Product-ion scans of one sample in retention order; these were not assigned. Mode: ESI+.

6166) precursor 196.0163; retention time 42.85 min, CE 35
Mass, rel. int.
123.9216, 7.3
133.0689, 3.8
138.0107, 92.7
138.9910, 12.4
150.0223, 3.7
151.9626, 5.1
153.0739, 4.2
154.9242, 100.0
168.0754, 3.0
172.9743, 8.5
177.1416, 5.2
178.1317, 10.7

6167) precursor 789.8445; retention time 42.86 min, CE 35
Mass, rel. int.
237.1804, 6.7
309.1552, 10.6
351.4159, 19.2
463.1653, 32.9
478.0416, 66.9
590.0467, 49.1
591.1169, 15.2
682.3570, 18.2
726.5063, 17.5
770.8441, 100.0
771.9598, 62.4

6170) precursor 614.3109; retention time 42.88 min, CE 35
Mass, rel. int.
221.1398, 14.7
284.8868, 13.3
286.8218, 26.0
303.3703, 20.4
340.0328, 12.1
498.4003, 17.9
521.0438, 12.1
540.7849, 14.8
556.3112, 12.7
560.4840, 13.0
567.6785, 16.6
568.3874, 20.5
577.9000, 12.9
586.9255, 14.9
595.2662, 32.1
596.2431, 82.5
597.2628, 100.0
605.7508, 18.2

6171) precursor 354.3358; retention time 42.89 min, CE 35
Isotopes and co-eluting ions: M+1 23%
Mass, rel. int.
102.0285, 6.7
149.0117, 4.0
206.8703, 6.9
237.9075, 7.6
252.2803, 4.5
280.2856, 9.1
284.8143, 13.6
295.3015, 4.6
299.7254, 5.2
312.8948, 34.0
318.7705, 4.3
327.1768, 15.2
330.9321, 11.5
331.8519, 8.4
335.2854, 6.5
336.2994, 100.0
337.2556, 19.6
339.1262, 13.6

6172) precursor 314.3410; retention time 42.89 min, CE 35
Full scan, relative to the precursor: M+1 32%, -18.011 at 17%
Mass, rel. int.
273.0014, 4.7
296.3448, 100.0

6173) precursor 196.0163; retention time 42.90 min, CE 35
Mass, rel. int.
88.9837, 4.4
109.8904, 3.3
113.0240, 6.1
124.0200, 5.9
133.0866, 4.7
138.0719, 98.3
138.9809, 15.6
151.1251, 6.4
152.1036, 6.4
153.0360, 3.3
154.9538, 100.0
165.0645, 3.5
177.1372, 8.2
178.1866, 9.3

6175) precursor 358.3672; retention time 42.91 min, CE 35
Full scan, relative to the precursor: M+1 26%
Mass, rel. int.
106.1068, 3.5
340.3868, 100.0

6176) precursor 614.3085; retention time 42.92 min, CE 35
Mass, rel. int.
287.3560, 18.1
338.0045, 16.0
415.2037, 29.5
424.9845, 26.0
464.3180, 23.8
475.4993, 42.1
519.5569, 34.4
550.5452, 31.1
552.6357, 18.2
567.5882, 23.1
574.0660, 16.0
581.9973, 39.1
586.5542, 34.0
595.1238, 20.4
595.9714, 100.0
596.8320, 57.9
597.5222, 20.3
602.0449, 30.7

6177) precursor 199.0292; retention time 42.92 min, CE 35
Mass, rel. int.
69.0709, 10.6
72.0430, 4.8
79.0152, 4.0
80.9702, 8.4
83.0356, 18.6
93.0379, 9.5
95.1073, 8.6
97.0292, 20.0
98.0608, 3.7
100.1285, 5.0
106.9745, 7.8
111.0285, 8.2
114.0525, 7.5
121.1063, 11.3
125.1474, 4.2
128.0589, 5.7
157.8720, 100.0
181.2045, 5.4

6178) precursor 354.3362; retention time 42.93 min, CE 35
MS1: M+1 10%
Mass, rel. int.
102.1051, 3.5
116.0765, 6.0
244.1044, 3.6
283.9024, 4.0
294.2375, 3.1
305.2956, 5.2
308.3129, 9.5
309.3495, 14.0
310.3788, 3.3
311.1577, 4.6
318.2134, 11.9
322.2886, 3.0
324.3080, 5.2
330.9300, 6.2
336.2513, 100.0
337.3691, 14.9
345.2025, 3.6

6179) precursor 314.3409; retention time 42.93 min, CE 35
Mass, rel. int.
273.0008, 7.9
286.3311, 65.5
296.3363, 100.0
297.3118, 3.8

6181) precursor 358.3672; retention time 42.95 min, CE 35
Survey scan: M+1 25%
Mass, rel. int.
105.9686, 3.8
340.3658, 100.0
341.4165, 10.0

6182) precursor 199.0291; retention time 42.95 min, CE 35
Mass, rel. int.
67.0660, 3.5
69.0223, 7.4
71.9983, 5.6
78.9840, 3.6
81.0657, 8.1
83.0726, 17.2
93.0438, 7.0
95.0559, 7.0
97.0825, 19.2
100.0909, 5.1
107.0007, 11.0
111.0080, 9.7
114.0210, 5.9
121.0520, 12.5
128.0203, 8.3
157.9073, 100.0
163.1699, 4.0
181.1072, 6.9

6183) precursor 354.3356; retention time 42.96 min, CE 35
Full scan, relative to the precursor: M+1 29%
Mass, rel. int.
176.1936, 4.0
197.2485, 5.2
198.7749, 6.8
255.0930, 4.4
266.2376, 6.3
285.0392, 5.4
293.7982, 8.5
308.1005, 6.9
309.3574, 20.6
310.2562, 11.7
312.1799, 11.8
313.1503, 10.5
314.1094, 4.4
318.1669, 5.0
332.9427, 4.7
336.3492, 100.0
337.3275, 19.6
338.9250, 8.8

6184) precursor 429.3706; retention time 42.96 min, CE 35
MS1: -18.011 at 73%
Mass, rel. int.
172.9767, 5.7
175.0954, 8.8
203.2150, 12.3
221.1885, 10.6
231.2421, 6.2
233.2317, 6.4
235.1757, 12.1
247.1924, 11.6
257.1282, 9.4
261.1893, 8.0
271.2979, 13.2
289.2768, 8.2
303.3272, 6.5
315.3401, 8.3
341.1535, 10.6
387.8512, 10.5
411.2655, 100.0
411.9967, 7.7

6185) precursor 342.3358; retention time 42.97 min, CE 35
Mass, rel. int.
296.3633, 6.5
313.3146, 4.2
324.3563, 100.0
325.3600, 3.8

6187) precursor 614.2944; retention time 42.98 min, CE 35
Mass, rel. int.
256.8319, 9.7
350.4285, 9.9
405.9415, 13.7
461.1964, 9.7
485.4246, 19.1
510.3647, 9.1
523.4677, 18.4
558.0358, 12.0
568.2625, 24.4
569.4424, 13.2
573.0631, 25.3
578.1740, 24.2
583.3649, 22.2
585.2408, 9.9
585.9085, 9.1
593.3904, 17.8
596.0482, 72.9
597.2512, 100.0

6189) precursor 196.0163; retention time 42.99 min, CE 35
Mass, rel. int.
89.0556, 4.6
110.0137, 6.5
113.0996, 3.2
124.1278, 3.3
138.0675, 100.0
139.1424, 12.6
151.1037, 4.5
151.9464, 6.3
153.0628, 3.2
154.8901, 70.8
177.1109, 11.8
178.0839, 6.4

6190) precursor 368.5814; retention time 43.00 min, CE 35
Mass, rel. int.
115.9895, 11.3
256.2764, 5.3
267.2133, 3.5
308.0493, 4.8
323.2079, 12.9
325.8105, 4.9
327.1156, 46.5
333.1854, 7.5
340.4212, 100.0
344.9244, 9.1
350.2572, 36.1
351.2696, 19.4
353.0833, 6.5

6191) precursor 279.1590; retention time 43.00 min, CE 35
Mass, rel. int.
149.0551, 28.6
167.0331, 18.6
204.7858, 100.0
237.1035, 3.4
237.9299, 8.0
243.1729, 6.2
260.9816, 15.3

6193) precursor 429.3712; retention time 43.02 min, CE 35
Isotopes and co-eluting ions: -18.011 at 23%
Mass, rel. int.
147.1073, 6.2
189.2278, 5.2
193.0840, 5.0
215.0999, 6.2
217.1855, 5.5
220.8907, 5.4
235.1120, 10.9
247.2592, 9.3
261.2916, 4.8
289.3330, 15.5
331.4013, 6.0
341.2209, 11.5
373.4429, 5.8
383.4182, 13.0
393.4572, 28.4
404.9262, 5.8
410.6599, 19.8
411.4582, 100.0

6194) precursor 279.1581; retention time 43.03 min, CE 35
Mass, rel. int.
148.9566, 31.0
167.0132, 10.8
201.1233, 4.5
204.8191, 100.0
238.0280, 5.5
251.2975, 3.9
261.0959, 16.5

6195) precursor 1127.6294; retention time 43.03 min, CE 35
Mass, rel. int.
895.6150, 100.0
1062.6992, 68.8

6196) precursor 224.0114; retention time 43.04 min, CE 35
Mass, rel. int.
152.0627, 8.4
153.1347, 16.1
178.0771, 3.5
182.9015, 100.0
187.2002, 6.6
196.1858, 5.2
201.0704, 4.8
205.1179, 6.7
206.0543, 9.6
207.1487, 19.6
208.0954, 11.4

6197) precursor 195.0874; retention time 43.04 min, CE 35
Mass, rel. int.
88.9671, 6.6
124.0374, 4.2
132.9441, 8.1
138.0102, 100.0
139.1438, 3.2
149.1818, 3.6
151.0930, 7.3
154.0084, 6.8
162.9906, 5.5
176.0351, 3.0
177.0695, 20.7

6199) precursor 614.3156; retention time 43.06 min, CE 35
Mass, rel. int.
184.0003, 13.0
253.3028, 13.6
267.1420, 18.8
329.1697, 14.4
414.1783, 13.7
465.8400, 12.4
509.6121, 15.2
521.5030, 21.7
554.8971, 17.8
568.2238, 39.6
569.0869, 24.6
577.9003, 14.7
587.1376, 13.5
591.8950, 21.4
595.2101, 11.8
596.1813, 100.0
597.2385, 80.0
602.6523, 21.4

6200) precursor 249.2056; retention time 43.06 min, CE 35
Mass, rel. int.
101.0099, 5.7
114.9217, 33.6
117.0657, 10.8
135.1267, 3.3
173.0323, 100.0
175.0439, 11.3
193.0146, 4.0
203.1954, 5.9
207.9862, 12.5
208.9483, 3.5
221.1434, 5.3
231.1058, 35.3

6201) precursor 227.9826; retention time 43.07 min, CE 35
Mass, rel. int.
186.9709, 100.0
210.2208, 8.0

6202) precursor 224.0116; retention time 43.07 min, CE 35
Mass, rel. int.
152.1823, 6.6
152.9858, 16.1
178.1459, 3.4
182.8997, 100.0
195.1229, 4.4
196.2255, 4.5
200.9288, 7.6
205.2293, 9.6
205.9869, 13.6
207.0541, 15.3
208.0448, 13.2

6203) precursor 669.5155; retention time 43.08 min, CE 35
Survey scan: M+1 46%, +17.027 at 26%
Mass, rel. int.
254.9360, 12.6
323.2403, 22.8
379.1085, 8.6
418.7696, 15.6
457.0488, 11.4
469.1689, 9.8
477.1109, 11.3
522.7885, 20.9
538.8046, 27.8
543.1335, 17.5
567.9337, 16.4
593.4557, 17.1
623.0250, 37.9
623.6697, 11.1
628.0920, 9.9
632.6440, 10.0
651.1855, 100.0
652.0618, 20.1

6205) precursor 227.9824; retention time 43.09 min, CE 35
Mass, rel. int.
186.9019, 100.0
200.2257, 4.0
210.1568, 8.5

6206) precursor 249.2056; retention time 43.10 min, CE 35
Mass, rel. int.
100.9272, 5.4
114.8833, 37.7
116.9215, 15.2
173.0886, 100.0
175.0171, 12.4
193.0337, 3.3
208.0035, 7.1
221.2159, 6.2
231.1294, 26.1

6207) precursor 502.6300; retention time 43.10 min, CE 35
Mass, rel. int.
196.1779, 9.8
395.2514, 14.9
438.8544, 12.3
444.1500, 72.9
454.3291, 9.7
456.1351, 13.0
458.3883, 9.6
461.0815, 11.0
465.2477, 10.0
466.1927, 34.9
470.6985, 11.1
478.9552, 14.4
481.8460, 8.2
484.4263, 45.8
485.3598, 100.0
486.8878, 44.5
488.1046, 23.4
494.9833, 25.5

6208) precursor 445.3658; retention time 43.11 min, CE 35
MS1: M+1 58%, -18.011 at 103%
Mass, rel. int.
287.2039, 6.6
299.1164, 4.1
329.2738, 5.7
355.2681, 7.4
371.1023, 7.0
371.8327, 6.0
381.2568, 5.2
391.3186, 3.9
399.3252, 10.5
403.8268, 6.1
407.2574, 3.9
409.4622, 23.2
416.8157, 7.1
417.4425, 5.2
421.7544, 4.1
427.3242, 100.0
428.2880, 6.2
429.1814, 5.8

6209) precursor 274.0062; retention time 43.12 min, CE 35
Mass, rel. int.
131.0327, 6.4
148.9583, 28.5
163.0357, 7.5
189.1682, 9.6
193.1671, 4.4
205.1372, 6.7
212.8842, 7.2
228.1880, 9.1
231.2246, 25.0
232.9875, 100.0
237.0695, 20.5
241.3032, 6.2
245.0860, 13.3
251.1150, 16.1
253.0243, 14.8
255.1592, 91.6
256.0991, 85.9
256.8565, 16.6

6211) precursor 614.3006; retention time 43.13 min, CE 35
Mass, rel. int.
289.2056, 11.6
298.2166, 8.6
302.0461, 17.8
309.1515, 13.1
315.6577, 45.5
349.1344, 9.8
361.4158, 9.8
499.9208, 8.8
509.3947, 9.0
520.3784, 31.4
521.2646, 23.6
532.4624, 24.5
559.7759, 13.1
568.1047, 23.9
570.6562, 13.6
578.1297, 14.4
595.9537, 100.0
597.2369, 66.5

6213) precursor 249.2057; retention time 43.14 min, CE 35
Mass, rel. int.
101.0300, 5.2
114.8417, 32.1
117.0280, 15.7
173.0315, 100.0
174.8793, 10.9
193.1021, 5.5
203.0381, 6.3
207.9093, 4.8
221.0964, 10.4
231.1172, 26.7

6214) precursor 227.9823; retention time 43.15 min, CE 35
Mass, rel. int.
186.9462, 100.0
210.1558, 11.6
211.1522, 4.6

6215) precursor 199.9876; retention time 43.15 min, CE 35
Mass, rel. int.
158.8713, 100.0

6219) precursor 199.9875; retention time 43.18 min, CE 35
Mass, rel. int.
158.8492, 100.0

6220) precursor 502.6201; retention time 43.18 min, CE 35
Mass, rel. int.
281.3225, 16.4
356.6979, 3.9
359.2954, 5.3
386.1399, 7.6
395.4163, 9.6
413.1414, 4.6
440.7646, 9.9
444.9445, 7.7
456.2108, 7.3
460.8800, 8.0
461.9311, 8.0
466.0052, 14.6
467.0458, 15.2
473.1120, 22.5
481.8624, 9.7
482.9847, 5.0
485.4252, 100.0
486.1263, 17.0

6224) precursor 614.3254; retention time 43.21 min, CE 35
Mass, rel. int.
282.1911, 14.4
307.2595, 15.4
376.7546, 15.4
449.3216, 8.3
464.2493, 13.0
510.4410, 8.1
515.5253, 9.7
532.6599, 11.5
533.6578, 11.9
569.4370, 10.2
572.4388, 10.6
577.8627, 17.3
583.1812, 15.8
585.3995, 15.8
587.9142, 9.4
596.3613, 100.0
597.4276, 44.2
599.1265, 12.5

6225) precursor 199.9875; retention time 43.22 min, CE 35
Mass, rel. int.
158.8506, 100.0
182.0966, 3.1

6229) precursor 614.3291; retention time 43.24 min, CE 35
Mass, rel. int.
221.0558, 10.6
226.1108, 21.8
238.2143, 30.8
367.0434, 13.4
390.2598, 16.4
427.4823, 18.1
468.7239, 89.4
538.6785, 15.2
539.4581, 14.5
542.0596, 12.6
544.4020, 11.9
568.0364, 35.2
569.1400, 24.7
572.4694, 38.1
576.5363, 25.7
595.8164, 35.4
596.4959, 100.0
597.5797, 75.1

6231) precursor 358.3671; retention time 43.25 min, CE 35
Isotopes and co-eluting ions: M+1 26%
Mass, rel. int.
102.0071, 36.0
103.0962, 4.7
105.9985, 100.0
209.1013, 4.9
259.3169, 6.1
281.0241, 6.0
295.3563, 7.0
298.1241, 17.3
299.3218, 11.6
312.3024, 60.0
316.3264, 5.8
317.9720, 12.8
318.9006, 6.7
323.3083, 17.5
331.1061, 6.3
336.1149, 4.9
342.3670, 33.3
343.1300, 4.8

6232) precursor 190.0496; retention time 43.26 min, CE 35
Mass, rel. int.
145.0592, 3.4
146.0344, 3.2
148.9991, 100.0
162.0642, 7.9
171.9595, 39.0
173.1261, 3.6

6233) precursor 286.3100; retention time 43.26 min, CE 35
Mass, rel. int.
169.1987, 3.6
170.8273, 9.4
226.0702, 5.0
244.8408, 17.8
268.3065, 100.0
269.2689, 9.2

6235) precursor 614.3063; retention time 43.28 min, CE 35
Mass, rel. int.
265.1790, 13.6
275.1826, 5.3
336.3614, 11.2
337.0992, 5.3
371.4113, 5.6
381.9571, 8.6
443.2598, 9.8
521.4191, 13.8
533.7911, 7.8
555.3436, 4.9
561.5401, 17.3
567.6273, 5.6
568.7266, 17.9
572.7956, 7.9
590.1661, 22.3
594.9117, 4.5
596.1867, 75.5
597.3968, 100.0

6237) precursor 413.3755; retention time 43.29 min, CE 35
Mass, rel. int.
159.0636, 35.9
177.0517, 13.3
189.1107, 12.5
213.1262, 16.1
215.1313, 29.9
229.2218, 14.6
241.2898, 27.0
255.1648, 22.8
269.2626, 18.3
273.2118, 24.5
287.2146, 33.4
301.3389, 57.1
311.3146, 12.8
368.3613, 16.8
371.9767, 35.8
377.3410, 37.5
394.8289, 100.0
404.9887, 18.3

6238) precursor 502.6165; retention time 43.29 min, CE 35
Mass, rel. int.
264.8755, 3.6
305.9604, 9.5
307.9566, 5.9
323.3981, 5.6
370.3132, 4.3
445.4200, 3.3
448.7336, 10.1
456.2690, 6.2
461.2790, 22.0
463.9256, 5.3
467.4149, 17.7
470.2372, 5.2
471.8933, 29.3
473.9130, 5.5
484.1050, 30.9
485.3532, 100.0
493.0179, 7.1
494.6754, 3.5

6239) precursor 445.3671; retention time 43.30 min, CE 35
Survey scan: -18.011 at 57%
Mass, rel. int.
195.1468, 3.8
247.1844, 3.9
305.3094, 3.5
310.9855, 4.1
361.1016, 3.5
371.0821, 8.3
371.7699, 3.7
373.7713, 4.9
391.3170, 6.3
399.0588, 13.4
403.8593, 11.8
408.7575, 3.5
409.4045, 17.0
413.3991, 5.1
416.9796, 4.4
427.3815, 100.0

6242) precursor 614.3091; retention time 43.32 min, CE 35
Mass, rel. int.
243.2032, 11.1
265.2410, 8.7
309.2050, 14.8
314.2482, 9.0
331.3606, 15.3
359.4023, 12.4
406.7302, 17.8
462.0174, 8.6
463.1869, 8.9
513.1414, 9.5
521.3591, 10.3
525.4855, 12.4
552.5660, 16.4
592.9517, 11.1
596.1841, 100.0
597.3058, 74.8
599.1406, 12.5
607.5700, 9.7

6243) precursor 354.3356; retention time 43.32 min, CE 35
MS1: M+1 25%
Mass, rel. int.
326.3911, 100.0
336.1976, 9.4

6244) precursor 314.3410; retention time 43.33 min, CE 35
Mass, rel. int.
268.2291, 4.1
273.1945, 6.2
296.3668, 100.0

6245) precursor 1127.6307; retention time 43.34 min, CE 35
Mass, rel. int.
1081.7142, 100.0
1093.6947, 27.1
1109.7747, 47.3

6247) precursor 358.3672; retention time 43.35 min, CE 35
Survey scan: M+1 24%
Mass, rel. int.
106.0115, 3.6
340.3759, 100.0
341.3889, 6.8

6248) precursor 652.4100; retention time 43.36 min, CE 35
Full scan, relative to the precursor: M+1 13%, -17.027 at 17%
Mass, rel. int.
309.1810, 5.5
353.1927, 7.3
397.2866, 5.2
441.0554, 4.2
591.1876, 6.4
634.6683, 11.8
635.4141, 100.0

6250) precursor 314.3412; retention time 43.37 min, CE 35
Mass, rel. int.
272.9203, 3.7
286.3161, 63.4
296.3246, 100.0

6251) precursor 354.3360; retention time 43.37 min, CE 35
Mass, rel. int.
326.3767, 100.0
336.3309, 9.3

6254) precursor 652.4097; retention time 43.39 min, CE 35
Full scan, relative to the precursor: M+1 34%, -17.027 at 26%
Mass, rel. int.
309.2482, 3.4
441.1924, 3.3
635.3078, 100.0

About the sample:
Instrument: LTQ-FT (Thermo Fisher Scientific)
Sample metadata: blank injection
Data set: LC-MS analysis of parsley
Accession: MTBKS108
